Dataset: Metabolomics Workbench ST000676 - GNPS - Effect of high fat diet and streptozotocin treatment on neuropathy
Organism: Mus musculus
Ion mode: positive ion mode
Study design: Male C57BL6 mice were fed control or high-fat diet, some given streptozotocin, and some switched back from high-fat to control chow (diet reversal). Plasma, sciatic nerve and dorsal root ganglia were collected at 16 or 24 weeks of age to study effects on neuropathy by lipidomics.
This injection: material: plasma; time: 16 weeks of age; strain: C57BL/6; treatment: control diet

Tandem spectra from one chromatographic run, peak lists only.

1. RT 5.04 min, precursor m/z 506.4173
mz 489.3702 abund 6
mz 489.3288 abund 34
mz 489.2094 abund 11
mz 471.3934 abund 8
mz 465.3576 abund 4
mz 446.3847 abund 3
mz 446.3659 abund 14
mz 433.2908 abund 4
mz 377.0833 abund 9
mz 140.0771 abund 3
mz 116.1418 abund 9
mz 88.1123 abund 100
mz 88.0789 abund 4
mz 74.0982 abund 3

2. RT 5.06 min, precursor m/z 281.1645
mz 281.1655 abund 29
mz 207.0908 abund 22
mz 206.0871 abund 10
mz 205.0844 abund 4
mz 151.0275 abund 100
mz 150.0257 abund 85
mz 149.0223 abund 60
mz 123.0336 abund 4
mz 122.0324 abund 3
mz 121.0275 abund 3

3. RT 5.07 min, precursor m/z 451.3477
mz 451.3443 abund 100
mz 434.3568 abund 8
mz 434.3336 abund 19
mz 433.4062 abund 3
mz 410.3700 abund 17
mz 301.1407 abund 4
mz 173.0757 abund 9
mz 167.0343 abund 3
mz 149.0207 abund 9
mz 102.1291 abund 4
mz 85.1038 abund 6
mz 60.0843 abund 3
mz 60.0677 abund 4
mz 59.0624 abund 37

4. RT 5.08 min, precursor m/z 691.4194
mz 691.4149 abund 41
mz 413.2665 abund 100
mz 301.1403 abund 30

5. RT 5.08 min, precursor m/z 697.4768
mz 655.1663 abund 4
mz 638.4525 abund 100
mz 638.1610 abund 19
mz 637.3213 abund 6
mz 637.1690 abund 18
mz 582.5400 abund 7
mz 514.4578 abund 71
mz 59.0621 abund 8

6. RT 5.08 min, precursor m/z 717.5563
mz 717.5525 abund 100
mz 616.1715 abund 25
mz 615.1904 abund 2
mz 283.2776 abund 1
mz 184.0720 abund 22

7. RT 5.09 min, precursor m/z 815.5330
mz 815.5349 abund 100
mz 798.5179 abund 15
mz 686.3975 abund 3
mz 686.3704 abund 14
mz 658.3942 abund 8
mz 658.3588 abund 2
mz 630.3061 abund 6
mz 602.3128 abund 3
mz 580.3434 abund 3
mz 580.3255 abund 4
mz 552.3546 abund 2
mz 413.2657 abund 36
mz 219.1733 abund 38
mz 184.0717 abund 6

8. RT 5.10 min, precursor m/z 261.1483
mz 201.0594 abund 19
mz 201.0323 abund 13
mz 200.0190 abund 25
mz 183.1127 abund 36
mz 177.0531 abund 12
mz 160.0001 abund 31
mz 159.0386 abund 34
mz 159.0039 abund 28
mz 141.0032 abund 11
mz 140.1046 abund 11
mz 140.0030 abund 24
mz 118.0882 abund 15
mz 99.9792 abund 34
mz 98.9769 abund 100

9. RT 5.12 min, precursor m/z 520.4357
mz 520.4281 abund 100
mz 503.4029 abund 3
mz 503.3339 abund 11
mz 503.3165 abund 17
mz 502.3464 abund 3
mz 502.3101 abund 4
mz 485.3177 abund 4
mz 460.3864 abund 2
mz 385.2964 abund 8
mz 184.0872 abund 2
mz 184.0737 abund 12
mz 130.1024 abund 2
mz 102.1301 abund 5
mz 88.1125 abund 46

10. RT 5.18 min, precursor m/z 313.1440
mz 313.1466 abund 55
mz 239.0670 abund 10
mz 226.9930 abund 3
mz 212.1175 abund 3
mz 205.0857 abund 37
mz 179.1061 abund 3
mz 149.0231 abund 100
mz 121.0256 abund 5
mz 91.0547 abund 67
mz 59.0573 abund 3

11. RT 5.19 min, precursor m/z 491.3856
mz 491.3853 abund 100
mz 459.3755 abund 2
mz 450.3137 abund 1
mz 357.2982 abund 14
mz 101.1077 abund 10
mz 101.0718 abund 1
mz 100.1134 abund 5
mz 59.0624 abund 28

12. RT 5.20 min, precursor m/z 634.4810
mz 634.4825 abund 100
mz 617.4175 abund 6
mz 617.1774 abund 19
mz 616.5001 abund 3
mz 616.4690 abund 8
mz 616.1609 abund 3
mz 593.3281 abund 5
mz 593.2950 abund 2
mz 572.1801 abund 3
mz 572.1584 abund 2
mz 499.1463 abund 3
mz 366.2694 abund 6
mz 348.2655 abund 2
mz 184.0722 abund 6
